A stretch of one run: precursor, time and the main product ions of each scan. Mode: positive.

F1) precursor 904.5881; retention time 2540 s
<peaks>
283.1516(26.7),
287.1504(24.9),
314.3116(30.7),
645.5867(63.7),
681.5223(18.5),
785.2229(21.9),
812.9788(42.0),
813.6367(34.4),
817.8392(26.0),
819.9933(19.0),
825.7355(18.3),
845.6466(24.2),
846.6581(61.0),
869.6926(42.4),
874.8449(26.4),
886.7427(78.6),
887.6943(100.0),
888.7000(22.2)
</peaks>

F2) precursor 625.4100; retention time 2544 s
<peaks>
201.0511(4.9),
215.1222(2.6),
249.0735(2.6),
251.0602(11.4),
269.1805(4.3),
339.2755(36.7),
341.1213(8.2),
393.4109(2.3),
411.2708(7.0),
503.3789(7.4),
515.3278(27.1),
517.3523(33.6),
533.3282(40.5),
562.5617(2.5),
568.5375(4.1),
569.3505(20.1),
607.4240(100.0),
608.5551(3.0)
</peaks>

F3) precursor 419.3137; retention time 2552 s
<peaks>
71.0860(6.3),
85.1111(17.0),
99.0637(5.0),
109.0948(3.6),
127.0612(48.7),
141.1096(7.6),
149.0172(56.6),
191.2437(7.6),
261.1864(13.6),
275.1019(100.0),
279.2886(4.8),
289.2433(14.5),
293.2049(19.9),
307.2078(4.6),
335.3212(3.7),
361.2683(4.9),
363.1562(14.8),
401.3569(62.2)
</peaks>

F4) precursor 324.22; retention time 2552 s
<peaks>
109.1015(100.0),
118.0085(56.4),
123.1165(63.7),
136.1294(53.0),
272.7495(52.8),
282.3203(65.9),
324.2170(83.9)
</peaks>

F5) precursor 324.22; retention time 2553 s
<peaks>
97.0567(2.1),
111.1396(2.0),
205.0923(3.1),
279.1078(100.0),
288.3166(2.2),
306.3156(8.5),
307.1756(8.2)
</peaks>

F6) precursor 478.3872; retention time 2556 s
<peaks>
432.6692(9.5),
433.3326(100.0),
434.0746(2.4),
460.4398(9.0),
461.3451(3.4)
</peaks>

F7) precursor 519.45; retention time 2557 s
<peaks>
363.3372(1.2),
364.3755(5.0),
365.3254(5.1),
405.3392(4.3),
406.3320(27.7),
407.3073(48.1),
447.4078(2.1),
463.4189(3.4),
473.4896(1.4),
483.4606(1.0),
501.4860(13.0),
502.3724(1.1),
503.6004(1.1),
504.4961(8.6),
519.4442(100.0)
</peaks>

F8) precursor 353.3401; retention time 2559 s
<peaks>
95.0849(32.7),
97.0643(13.5),
97.1007(40.5),
107.0852(8.7),
109.1009(44.4),
111.0800(12.0),
111.1162(20.1),
121.1008(15.5),
123.1165(32.2),
135.1168(15.0),
137.1327(15.0),
149.1322(18.7),
151.1476(9.6),
153.1274(8.5),
163.1482(13.2),
285.2769(14.4),
317.3193(13.5),
335.3297(100.0)
</peaks>

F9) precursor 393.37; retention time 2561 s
<peaks>
109.0989(8.2),
123.0906(11.2),
137.1581(8.4),
151.1110(8.1),
165.1342(10.8),
179.1853(6.1),
193.1480(6.3),
207.1978(6.4),
253.2629(7.2),
267.3104(9.4),
281.2837(12.4),
309.2724(11.6),
323.3667(7.0),
337.3080(9.5),
347.4159(10.6),
357.3874(15.7),
375.3817(100.0),
376.2721(57.7)
</peaks>

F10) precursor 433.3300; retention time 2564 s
<peaks>
99.1288(17.5),
127.1305(59.6),
141.1457(72.5),
149.0365(17.6),
195.2169(3.5),
275.1154(100.0),
289.1033(91.1),
293.1737(22.2),
307.2756(17.3),
321.1498(2.9),
377.3106(2.3),
415.3307(11.0)
</peaks>

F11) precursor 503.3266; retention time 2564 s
<peaks>
307.1086(15.3),
335.1400(12.7),
363.1712(41.7),
363.3187(2.0),
364.3265(3.4),
391.2025(100.0),
419.2338(4.6),
447.2649(40.3),
503.3256(4.0)
</peaks>

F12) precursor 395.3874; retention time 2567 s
<peaks>
95.0849(34.8),
97.1006(38.1),
99.0802(6.5),
107.0851(17.3),
109.1007(100.0),
111.1164(27.1),
115.0751(7.9),
121.1007(22.4),
123.1165(47.9),
125.0957(19.8),
125.1320(10.7),
135.1163(12.8),
137.1320(20.0),
149.1321(33.3),
151.1477(25.3),
163.1472(7.8),
191.1788(12.3),
339.1913(8.3)
</peaks>

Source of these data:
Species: Homo sapiens
Instrument: LTQ Orbitrap Velos
Sample: method: lipidomics, positive mode, HSS T3 column, LTQ Orbitrap Velos; extract: MPLEx chloroform phase (lipids); treatment: mock infection; material: primary human microvascular endothelial cells; time: 36 h
Title: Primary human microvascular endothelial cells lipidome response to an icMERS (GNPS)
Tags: omics, lipidomics, MERS-CoV
